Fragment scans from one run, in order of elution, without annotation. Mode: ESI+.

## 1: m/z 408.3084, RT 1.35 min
| m/z | rel. int. |
|---|---|
| 81.0186 | 90 |
| 94.0264 | 30 |
| 150.0892 | 11 |
| 164.1048 | 11 |
| 178.1202 | 12 |
| 192.1362 | 10 |
| 206.1520 | 14 |
| 221.1751 | 68 |
| 250.1779 | 100 |
| 266.1729 | 29 |

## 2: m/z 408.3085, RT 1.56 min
| m/z | rel. int. |
|---|---|
| 81.0186 | 100 |
| 94.0264 | 29 |
| 164.1046 | 10 |
| 178.1206 | 12 |
| 192.1363 | 10 |
| 206.1519 | 14 |
| 221.1751 | 51 |
| 248.1632 | 11 |
| 250.1779 | 99 |
| 266.1726 | 28 |

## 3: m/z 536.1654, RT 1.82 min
| m/z | rel. int. |
|---|---|
| 73.0469 | 9 |
| 149.0452 | 15 |
| 167.0556 | 19 |
| 262.2531 | 78 |
| 281.0515 | 18 |
| 299.0620 | 100 |
| 344.9770 | 11 |
| 415.0371 | 17 |
| 503.1081 | 11 |
| 518.4940 | 16 |

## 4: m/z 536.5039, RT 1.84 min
| m/z | rel. int. |
|---|---|
| 73.0468 | 12 |
| 149.0449 | 16 |
| 167.0555 | 21 |
| 262.2530 | 47 |
| 281.0512 | 17 |
| 299.0618 | 100 |
| 300.0627 | 13 |
| 344.9764 | 13 |
| 415.0374 | 15 |
| 518.4931 | 9 |

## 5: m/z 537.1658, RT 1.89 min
| m/z | rel. int. |
|---|---|
| 73.0469 | 18 |
| 149.0452 | 21 |
| 167.0553 | 25 |
| 262.2527 | 41 |
| 281.0511 | 19 |
| 282.0515 | 16 |
| 299.0616 | 85 |
| 300.0623 | 100 |
| 416.0372 | 27 |
| 504.1086 | 18 |

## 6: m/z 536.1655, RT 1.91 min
| m/z | rel. int. |
|---|---|
| 73.0469 | 11 |
| 149.0450 | 17 |
| 167.0554 | 19 |
| 262.2532 | 7 |
| 281.0507 | 21 |
| 299.0618 | 100 |
| 344.9765 | 11 |
| 359.0283 | 7 |
| 415.0366 | 17 |
| 503.1088 | 8 |

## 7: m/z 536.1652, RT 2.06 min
| m/z | rel. int. |
|---|---|
| 73.0468 | 11 |
| 91.0574 | 6 |
| 149.0447 | 15 |
| 167.0557 | 17 |
| 281.0506 | 19 |
| 299.0619 | 100 |
| 344.9759 | 12 |
| 359.0289 | 8 |
| 415.0374 | 20 |
| 503.1075 | 10 |

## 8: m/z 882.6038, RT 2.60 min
| m/z | rel. int. |
|---|---|
| 86.0965 | 14 |
| 124.9999 | 6 |
| 184.0734 | 100 |
| 605.5505 | 37 |

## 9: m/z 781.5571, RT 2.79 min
| m/z | rel. int. |
|---|---|
| 86.0965 | 12 |
| 124.9999 | 6 |
| 184.0734 | 100 |
| 185.0769 | 13 |

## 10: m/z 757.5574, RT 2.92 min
| m/z | rel. int. |
|---|---|
| 86.0964 | 12 |
| 124.9999 | 5 |
| 184.0734 | 100 |
| 185.0770 | 12 |

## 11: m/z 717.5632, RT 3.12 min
| m/z | rel. int. |
|---|---|
| 86.0965 | 11 |
| 124.9999 | 5 |
| 184.0734 | 100 |
| 185.0769 | 14 |

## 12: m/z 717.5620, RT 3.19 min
| m/z | rel. int. |
|---|---|
| 86.0965 | 11 |
| 125.0000 | 5 |
| 184.0735 | 100 |
| 185.0770 | 13 |

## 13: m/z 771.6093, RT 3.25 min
| m/z | rel. int. |
|---|---|
| 86.0965 | 14 |
| 124.9999 | 5 |
| 184.0734 | 100 |
| 185.0769 | 13 |

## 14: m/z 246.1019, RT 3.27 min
| m/z | rel. int. |
|---|---|
| 228.0911 | 100 |
| 229.0975 | 76 |
| 246.1017 | 33 |

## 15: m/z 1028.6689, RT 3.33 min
| m/z | rel. int. |
|---|---|
| 86.0965 | 10 |
| 146.9818 | 23 |
| 599.5013 | 8 |
| 723.4935 | 27 |
| 782.5663 | 100 |

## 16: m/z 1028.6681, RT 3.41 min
| m/z | rel. int. |
|---|---|
| 86.0965 | 10 |
| 146.9819 | 21 |
| 599.5015 | 7 |
| 723.4939 | 29 |
| 782.5668 | 100 |

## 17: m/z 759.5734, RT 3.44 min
| m/z | rel. int. |
|---|---|
| 86.0965 | 13 |
| 124.9999 | 6 |
| 184.0735 | 100 |
| 185.0769 | 12 |

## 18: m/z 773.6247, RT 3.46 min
| m/z | rel. int. |
|---|---|
| 86.0965 | 11 |
| 124.9999 | 5 |
| 184.0734 | 100 |
| 185.0770 | 14 |

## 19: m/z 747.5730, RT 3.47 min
| m/z | rel. int. |
|---|---|
| 86.0965 | 10 |
| 124.9999 | 5 |
| 184.0734 | 100 |
| 185.0769 | 14 |

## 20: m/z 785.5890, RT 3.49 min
| m/z | rel. int. |
|---|---|
| 86.0964 | 12 |
| 124.9999 | 5 |
| 184.0733 | 100 |
| 185.0769 | 13 |

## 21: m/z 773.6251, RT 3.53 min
| m/z | rel. int. |
|---|---|
| 86.0965 | 11 |
| 124.9999 | 5 |
| 184.0734 | 100 |
| 185.0769 | 13 |

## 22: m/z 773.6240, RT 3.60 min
| m/z | rel. int. |
|---|---|
| 86.0964 | 11 |
| 124.9999 | 5 |
| 184.0734 | 100 |
| 185.0769 | 13 |

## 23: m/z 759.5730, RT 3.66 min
| m/z | rel. int. |
|---|---|
| 86.0964 | 12 |
| 124.9998 | 5 |
| 184.0733 | 100 |
| 185.0769 | 14 |

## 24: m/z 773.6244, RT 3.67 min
| m/z | rel. int. |
|---|---|
| 86.0964 | 12 |
| 124.9998 | 5 |
| 184.0734 | 100 |
| 185.0769 | 13 |

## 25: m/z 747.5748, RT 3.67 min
| m/z | rel. int. |
|---|---|
| 86.0965 | 10 |
| 124.9999 | 5 |
| 184.0734 | 100 |
| 185.0769 | 14 |

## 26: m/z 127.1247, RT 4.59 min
| m/z | rel. int. |
|---|---|
| 60.0611 | 1 |
| 64.9324 | 1 |
| 96.0858 | 1 |
| 99.1074 | 5 |
| 100.1136 | 4 |
| 107.0792 | 4 |
| 108.0856 | 13 |
| 109.0919 | 6 |
| 110.0979 | 1 |
| 127.1247 | 100 |

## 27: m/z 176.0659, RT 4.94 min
| m/z | rel. int. |
|---|---|
| 118.0861 | 6 |
| 127.1248 | 5 |
| 128.1308 | 29 |
| 130.1376 | 12 |
| 176.0658 | 100 |

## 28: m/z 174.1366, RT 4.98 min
| m/z | rel. int. |
|---|---|
| 127.1248 | 16 |
| 128.1310 | 100 |
| 174.1366 | 10 |

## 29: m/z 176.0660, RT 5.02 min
| m/z | rel. int. |
|---|---|
| 60.0512 | 5 |
| 118.0862 | 10 |
| 119.8608 | 6 |
| 128.1313 | 26 |
| 130.1378 | 10 |
| 176.0661 | 100 |

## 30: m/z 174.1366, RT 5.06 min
| m/z | rel. int. |
|---|---|
| 127.1248 | 16 |
| 128.1310 | 100 |
| 174.1365 | 10 |

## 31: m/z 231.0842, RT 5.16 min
| m/z | rel. int. |
|---|---|
| 59.9795 | 2 |
| 73.9687 | 2 |
| 97.1013 | 2 |
| 149.0707 | 3 |
| 190.0963 | 2 |
| 195.8774 | 2 |
| 200.7663 | 2 |
| 213.1705 | 2 |
| 231.0842 | 100 |

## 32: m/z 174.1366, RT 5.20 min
| m/z | rel. int. |
|---|---|
| 127.1248 | 16 |
| 128.1310 | 100 |
| 174.1366 | 10 |

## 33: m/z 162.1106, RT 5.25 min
| m/z | rel. int. |
|---|---|
| 131.0716 | 1 |
| 132.0778 | 4 |
| 133.0842 | 2 |
| 134.0934 | 20 |
| 135.0997 | 32 |
| 144.0778 | 3 |
| 145.0843 | 2 |
| 162.1106 | 100 |

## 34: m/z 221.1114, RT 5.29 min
| m/z | rel. int. |
|---|---|
| 147.0554 | 27 |
| 147.0886 | 100 |
| 221.1111 | 28 |

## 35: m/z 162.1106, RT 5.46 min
| m/z | rel. int. |
|---|---|
| 131.0714 | 1 |
| 132.0777 | 5 |
| 133.0842 | 2 |
| 134.0934 | 22 |
| 135.0997 | 31 |
| 144.0776 | 2 |
| 145.0845 | 2 |
| 162.1106 | 100 |

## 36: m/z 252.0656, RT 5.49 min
| m/z | rel. int. |
|---|---|
| 87.9019 | 21 |
| 136.0615 | 24 |
| 146.9966 | 33 |
| 165.0071 | 53 |
| 188.0226 | 100 |
| 206.0706 | 26 |

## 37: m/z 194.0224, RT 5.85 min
| m/z | rel. int. |
|---|---|
| 58.0653 | 14 |
| 58.9607 | 5 |
| 135.0439 | 28 |
| 194.0225 | 100 |

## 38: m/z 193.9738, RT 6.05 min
| m/z | rel. int. |
|---|---|
| 58.0654 | 37 |
| 135.0439 | 100 |
| 138.0271 | 11 |
| 166.1699 | 11 |

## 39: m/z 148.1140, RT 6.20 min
| m/z | rel. int. |
|---|---|
| 60.0812 | 12 |
| 74.0238 | 7 |
| 89.0406 | 11 |
| 148.1140 | 100 |

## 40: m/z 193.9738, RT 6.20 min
| m/z | rel. int. |
|---|---|
| 51.9880 | 12 |
| 58.0655 | 43 |
| 78.9262 | 14 |
| 81.0318 | 11 |
| 105.0366 | 12 |
| 135.0441 | 100 |

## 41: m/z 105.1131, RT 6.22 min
| m/z | rel. int. |
|---|---|
| 58.0654 | 1 |
| 59.0687 | 1 |
| 60.0811 | 10 |
| 61.0844 | 14 |
| 105.1104 | 100 |

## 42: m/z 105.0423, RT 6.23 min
| m/z | rel. int. |
|---|---|
| 58.0655 | 6 |
| 59.0688 | 5 |
| 60.0811 | 67 |
| 61.0844 | 100 |

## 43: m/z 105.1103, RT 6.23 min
| m/z | rel. int. |
|---|---|
| 58.0655 | 1 |
| 59.0688 | 1 |
| 60.0811 | 10 |
| 61.0844 | 14 |
| 105.1105 | 100 |

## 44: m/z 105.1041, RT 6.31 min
| m/z | rel. int. |
|---|---|
| 59.0688 | 5 |
| 60.0811 | 70 |
| 61.0844 | 100 |

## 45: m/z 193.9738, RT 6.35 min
| m/z | rel. int. |
|---|---|
| 51.1390 | 8 |
| 52.6744 | 8 |
| 58.0654 | 34 |
| 121.3593 | 8 |
| 135.0442 | 100 |
| 147.6690 | 8 |

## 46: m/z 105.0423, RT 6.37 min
| m/z | rel. int. |
|---|---|
| 58.0655 | 5 |
| 59.0688 | 8 |
| 60.0811 | 78 |
| 61.0844 | 100 |

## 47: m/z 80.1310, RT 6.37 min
| m/z | rel. int. |
|---|---|
| 61.0921 | 6 |
| 62.0890 | 17 |
| 62.0984 | 100 |
| 80.1310 | 90 |

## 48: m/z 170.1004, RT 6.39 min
| m/z | rel. int. |
|---|---|
| 59.8601 | 5 |
| 60.9829 | 5 |
| 99.3076 | 5 |
| 110.0713 | 11 |
| 136.5050 | 5 |
| 146.3316 | 5 |
| 159.2141 | 5 |
| 170.1006 | 100 |

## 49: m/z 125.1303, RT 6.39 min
| m/z | rel. int. |
|---|---|
| 84.0444 | 41 |
| 84.9598 | 100 |
| 102.9704 | 7 |

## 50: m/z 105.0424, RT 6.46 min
| m/z | rel. int. |
|---|---|
| 59.0690 | 5 |
| 60.0811 | 67 |
| 61.0844 | 100 |

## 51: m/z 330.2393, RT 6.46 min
| m/z | rel. int. |
|---|---|
| 56.9650 | 5 |
| 136.0618 | 6 |
| 200.1043 | 29 |
| 218.1155 | 14 |
| 289.2128 | 25 |
| 307.2234 | 100 |

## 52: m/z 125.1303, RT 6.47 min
| m/z | rel. int. |
|---|---|
| 61.0922 | 9 |
| 84.0444 | 45 |
| 84.9598 | 100 |
| 102.9706 | 8 |

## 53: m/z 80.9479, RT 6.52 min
| m/z | rel. int. |
|---|---|
| 54.0343 | 18 |
| 61.0923 | 28 |
| 62.0890 | 100 |
| 63.0922 | 37 |
| 80.9480 | 49 |

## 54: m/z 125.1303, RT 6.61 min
| m/z | rel. int. |
|---|---|
| 50.9045 | 6 |
| 61.0921 | 19 |
| 84.0445 | 82 |
| 84.9597 | 100 |
| 125.1302 | 10 |

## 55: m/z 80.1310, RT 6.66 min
| m/z | rel. int. |
|---|---|
| 58.0703 | 6 |
| 60.0748 | 9 |
| 61.0922 | 42 |
| 62.0890 | 100 |

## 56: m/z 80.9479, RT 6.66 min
| m/z | rel. int. |
|---|---|
| 61.0921 | 21 |
| 62.0889 | 99 |
| 63.0922 | 18 |
| 80.9479 | 100 |

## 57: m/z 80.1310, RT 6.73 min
| m/z | rel. int. |
|---|---|
| 58.0700 | 7 |
| 60.0747 | 7 |
| 61.0923 | 41 |
| 62.0890 | 100 |

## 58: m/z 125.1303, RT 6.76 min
| m/z | rel. int. |
|---|---|
| 84.0444 | 73 |
| 84.9598 | 100 |
| 91.9347 | 4 |
| 98.8626 | 4 |
| 102.9704 | 10 |

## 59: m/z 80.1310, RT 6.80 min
| m/z | rel. int. |
|---|---|
| 58.0703 | 10 |
| 60.0752 | 9 |
| 61.0921 | 37 |
| 62.0890 | 100 |

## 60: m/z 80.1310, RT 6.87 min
| m/z | rel. int. |
|---|---|
| 60.0858 | 11 |
| 61.0921 | 45 |
| 62.0890 | 100 |

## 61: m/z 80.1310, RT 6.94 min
| m/z | rel. int. |
|---|---|
| 56.0454 | 16 |
| 61.0922 | 34 |
| 62.0890 | 100 |
| 64.9739 | 16 |
| 65.9270 | 15 |

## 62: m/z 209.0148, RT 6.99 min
| m/z | rel. int. |
|---|---|
| 82.0525 | 7 |
| 84.9600 | 3 |
| 109.0762 | 21 |
| 110.0839 | 20 |
| 209.0148 | 100 |

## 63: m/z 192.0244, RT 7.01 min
| m/z | rel. int. |
|---|---|
| 62.9821 | 12 |
| 85.8707 | 5 |
| 162.0137 | 100 |
| 164.0804 | 7 |
| 192.0249 | 62 |

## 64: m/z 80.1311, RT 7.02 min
| m/z | rel. int. |
|---|---|
| 57.9359 | 20 |
| 61.0922 | 36 |
| 62.0889 | 100 |
| 62.0950 | 37 |
| 64.0383 | 17 |

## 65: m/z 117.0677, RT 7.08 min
| m/z | rel. int. |
|---|---|
| 70.0652 | 27 |
| 71.0685 | 100 |

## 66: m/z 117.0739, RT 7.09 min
| m/z | rel. int. |
|---|---|
| 70.0652 | 26 |
| 71.0685 | 100 |
| 117.0741 | 40 |

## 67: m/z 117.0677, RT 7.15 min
| m/z | rel. int. |
|---|---|
| 70.0652 | 30 |
| 71.0685 | 100 |

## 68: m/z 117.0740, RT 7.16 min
| m/z | rel. int. |
|---|---|
| 70.0653 | 28 |
| 71.0685 | 100 |
| 117.0742 | 40 |

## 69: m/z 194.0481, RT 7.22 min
| m/z | rel. int. |
|---|---|
| 58.0654 | 28 |
| 70.0653 | 100 |
| 135.0441 | 67 |
| 194.0485 | 33 |

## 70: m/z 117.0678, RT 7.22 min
| m/z | rel. int. |
|---|---|
| 70.0652 | 29 |
| 71.0686 | 100 |

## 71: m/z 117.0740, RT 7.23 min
| m/z | rel. int. |
|---|---|
| 70.0653 | 29 |
| 71.0686 | 100 |
| 117.0742 | 41 |

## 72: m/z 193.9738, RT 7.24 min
| m/z | rel. int. |
|---|---|
| 58.0655 | 43 |
| 70.0652 | 100 |
| 135.0440 | 92 |

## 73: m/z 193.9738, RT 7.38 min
| m/z | rel. int. |
|---|---|
| 58.0654 | 46 |
| 70.0652 | 30 |
| 135.0441 | 100 |

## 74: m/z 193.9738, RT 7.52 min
| m/z | rel. int. |
|---|---|
| 58.0655 | 34 |
| 70.0652 | 4 |
| 135.0442 | 100 |

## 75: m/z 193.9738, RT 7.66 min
| m/z | rel. int. |
|---|---|
| 58.0654 | 33 |
| 135.0441 | 100 |

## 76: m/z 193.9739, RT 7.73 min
| m/z | rel. int. |
|---|---|
| 58.0654 | 37 |
| 107.0496 | 4 |
| 135.0440 | 100 |
| 152.9461 | 4 |

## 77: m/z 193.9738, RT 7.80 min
| m/z | rel. int. |
|---|---|
| 58.0655 | 39 |
| 135.0442 | 100 |

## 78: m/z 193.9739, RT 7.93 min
| m/z | rel. int. |
|---|---|
| 58.0655 | 36 |
| 135.0441 | 100 |
| 152.9476 | 5 |

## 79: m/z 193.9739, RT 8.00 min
| m/z | rel. int. |
|---|---|
| 58.0655 | 39 |
| 135.0442 | 100 |

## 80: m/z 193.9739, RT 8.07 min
| m/z | rel. int. |
|---|---|
| 58.0655 | 37 |
| 135.0441 | 100 |

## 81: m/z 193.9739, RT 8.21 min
| m/z | rel. int. |
|---|---|
| 58.0655 | 37 |
| 135.0442 | 100 |

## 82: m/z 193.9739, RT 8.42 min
| m/z | rel. int. |
|---|---|
| 58.0655 | 43 |
| 135.0442 | 100 |

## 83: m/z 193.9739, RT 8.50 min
| m/z | rel. int. |
|---|---|
| 58.0655 | 40 |
| 135.0441 | 100 |

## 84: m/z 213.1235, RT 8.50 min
| m/z | rel. int. |
|---|---|
| 70.0653 | 100 |
| 116.0707 | 22 |
| 213.1251 | 54 |

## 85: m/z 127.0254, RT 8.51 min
| m/z | rel. int. |
|---|---|
| 60.0041 | 2 |
| 77.9077 | 2 |
| 84.9594 | 5 |
| 108.0113 | 3 |
| 109.0158 | 46 |
| 110.0073 | 22 |
| 110.0149 | 5 |
| 127.0263 | 100 |

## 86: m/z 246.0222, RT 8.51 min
| m/z | rel. int. |
|---|---|
| 163.9693 | 24 |
| 181.9796 | 100 |
| 199.9902 | 61 |
| 204.9948 | 16 |
| 207.9750 | 9 |
| 223.0055 | 12 |

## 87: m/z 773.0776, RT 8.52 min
| m/z | rel. int. |
|---|---|
| 148.0039 | 100 |
| 273.0191 | 15 |
| 398.0332 | 45 |
| 523.0488 | 27 |

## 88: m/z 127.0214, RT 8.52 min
| m/z | rel. int. |
|---|---|
| 84.9599 | 8 |
| 109.0159 | 100 |
| 110.0072 | 36 |

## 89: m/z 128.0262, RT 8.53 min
| m/z | rel. int. |
|---|---|
| 110.0074 | 100 |
| 110.9910 | 5 |

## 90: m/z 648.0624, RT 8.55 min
| m/z | rel. int. |
|---|---|
| 148.0039 | 100 |
| 264.2689 | 6 |
| 273.0184 | 31 |
| 398.0334 | 47 |
| 523.0477 | 4 |

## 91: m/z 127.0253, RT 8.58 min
| m/z | rel. int. |
|---|---|
| 84.9597 | 2 |
| 109.0159 | 40 |
| 110.0072 | 21 |
| 127.0262 | 100 |

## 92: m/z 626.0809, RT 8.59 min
| m/z | rel. int. |
|---|---|
| 126.0220 | 100 |
| 148.0040 | 4 |
| 251.0368 | 99 |
| 376.0511 | 19 |

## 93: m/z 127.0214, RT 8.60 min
| m/z | rel. int. |
|---|---|
| 84.9597 | 7 |
| 108.0116 | 5 |
| 109.0159 | 100 |
| 110.0073 | 29 |

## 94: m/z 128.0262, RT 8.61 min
| m/z | rel. int. |
|---|---|
| 108.0116 | 4 |
| 110.0074 | 100 |

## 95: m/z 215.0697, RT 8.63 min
| m/z | rel. int. |
|---|---|
| 72.0809 | 41 |
| 90.0551 | 100 |
| 126.0218 | 14 |

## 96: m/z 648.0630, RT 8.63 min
| m/z | rel. int. |
|---|---|
| 148.0039 | 100 |
| 264.2686 | 10 |
| 273.0180 | 30 |
| 398.0332 | 42 |

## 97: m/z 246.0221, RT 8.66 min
| m/z | rel. int. |
|---|---|
| 163.9687 | 23 |
| 181.9795 | 100 |
| 199.9901 | 63 |
| 204.9963 | 17 |
| 223.0064 | 10 |
| 228.0702 | 8 |

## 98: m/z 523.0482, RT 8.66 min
| m/z | rel. int. |
|---|---|
| 148.0040 | 100 |
| 273.0189 | 43 |
| 398.0330 | 10 |

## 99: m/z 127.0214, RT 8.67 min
| m/z | rel. int. |
|---|---|
| 84.9599 | 10 |
| 109.0156 | 100 |
| 110.0071 | 21 |

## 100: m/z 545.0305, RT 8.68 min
| m/z | rel. int. |
|---|---|
| 54.9853 | 5 |
| 55.0621 | 5 |
| 148.0045 | 9 |
| 169.9860 | 100 |
| 245.0652 | 7 |
| 295.0008 | 50 |
| 420.0161 | 12 |

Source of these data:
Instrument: Q Exactive HF
Preparation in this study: Untargeted LC-MS on Q Exactive HF with data-dependent acquisition, reversed-phase and HILIC, positive mode.
Study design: Study of how the MYC co-factor Host Cell Factor-1 contributes to MYC-driven gene expression in a B cell lymphoma model using loss and gain of function.
This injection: method: HILIC, positive mode, DDA; run type: pooled QC
Title: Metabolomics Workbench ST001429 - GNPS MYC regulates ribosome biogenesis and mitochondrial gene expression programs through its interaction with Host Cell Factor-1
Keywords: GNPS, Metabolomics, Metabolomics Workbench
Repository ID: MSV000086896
